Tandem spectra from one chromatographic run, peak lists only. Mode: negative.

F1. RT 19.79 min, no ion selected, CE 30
top (over 60%): [59.0159]
high (25 to 60%): [156.9733, 202.9901, 217.0021]
mid (5 to 25%): [102.9521, 118.9101, 126.9967, 141.0192, 144.9886, 162.2896, 163.3656, 173.0092, 174.9618, 270.9641]

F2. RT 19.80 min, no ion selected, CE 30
top (over 60%): [59.0133]
high (25 to 60%): [156.9792, 160.9781, 174.9886]
mid (5 to 25%): [102.9535, 118.9156, 147.4607, 168.8399, 173.0299, 184.9456, 200.9074, 216.9973, 242.9555, 808.5515]

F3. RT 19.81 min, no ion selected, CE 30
top (over 60%): [59.0139]
high (25 to 60%): [112.9748, 127.0042, 174.9787, 202.9846]
mid (5 to 25%): [102.9148, 141.0007, 143.9599, 151.5770, 178.8622, 216.9780, 319.4173, 618.7485, 994.5301]

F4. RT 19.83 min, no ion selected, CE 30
top (over 60%): [59.0142]
high (25 to 60%): [112.9842, 118.9094, 216.9963]
mid (5 to 25%): [102.9214, 102.9502, 126.3640, 126.9991, 142.9610, 156.9848, 158.9912, 170.9519, 194.8736, 422.9198]

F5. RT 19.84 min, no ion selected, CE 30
top (over 60%): [217.0029]
high (25 to 60%): [59.0123, 112.9817, 156.9732, 160.9715]
mid (5 to 25%): [70.1344, 102.4651, 130.6400, 141.7130, 158.9951, 170.8477, 188.9636, 201.0196, 213.0826]

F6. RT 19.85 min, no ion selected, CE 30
top (over 60%): [59.0109, 112.9853, 118.9176, 156.9816, 158.9991, 217.0085]
high (25 to 60%): [102.9567, 202.9798, 203.9743, 310.8969]
mid (5 to 25%): [152.2570, 155.5997, 158.6116, 162.2896]

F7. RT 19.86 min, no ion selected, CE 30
top (over 60%): [59.0158]
high (25 to 60%): [78.9599, 112.9873, 118.9183, 119.0277, 156.9871, 173.0088, 174.9709, 202.9776, 216.9993, 217.9958]
mid (5 to 25%): [96.9643, 102.9280, 141.0157]

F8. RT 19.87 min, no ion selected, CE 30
top (over 60%): [59.0120, 156.9832]
high (25 to 60%): [202.9776, 217.0051]
mid (5 to 25%): [92.9213, 102.9502, 112.9768, 118.9255, 142.9610, 159.0071, 168.5148, 171.7603, 172.4008, 364.8054]

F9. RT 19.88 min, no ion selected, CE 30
top (over 60%): [59.0156, 217.0065]
high (25 to 60%): [116.9603, 118.9156, 126.9912, 138.3521, 142.9645, 156.9874, 158.9951, 173.0175, 175.0021, 176.9801, 178.9380, 202.9846]

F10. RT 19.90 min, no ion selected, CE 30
top (over 60%): [59.0110]
high (25 to 60%): [173.0007, 217.0036]
mid (5 to 25%): [102.9598, 112.9768, 118.9192, 155.6395, 165.3895, 168.8237, 170.8313, 174.4966, 174.9953, 175.4527, 350.9047]

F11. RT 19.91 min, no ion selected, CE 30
top (over 60%): [59.0139]
high (25 to 60%): [156.9815, 173.0117]
mid (5 to 25%): [102.9631, 134.9614, 141.0192, 142.9645, 143.4921, 144.4202, 149.3763, 174.9702, 216.9954, 374.9846, 598.8818]

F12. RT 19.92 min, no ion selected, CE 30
top (over 60%): [59.0134]
high (25 to 60%): [112.9837, 126.9950, 174.9994, 216.9955]
mid (5 to 25%): [118.9122, 129.0220, 134.2001, 135.5992, 151.0039, 156.9874, 158.9990, 176.9681, 202.9796]

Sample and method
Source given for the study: Drosophila melanogaster
MS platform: Waters Xevo QTofMS
This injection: strain: w1118; sex: male; organism: Drosophila melanogaster; genotype: wild-type; age: 7 days
Project: Metabolomic analysis of lipt2 mutants in drosophila melanogaster
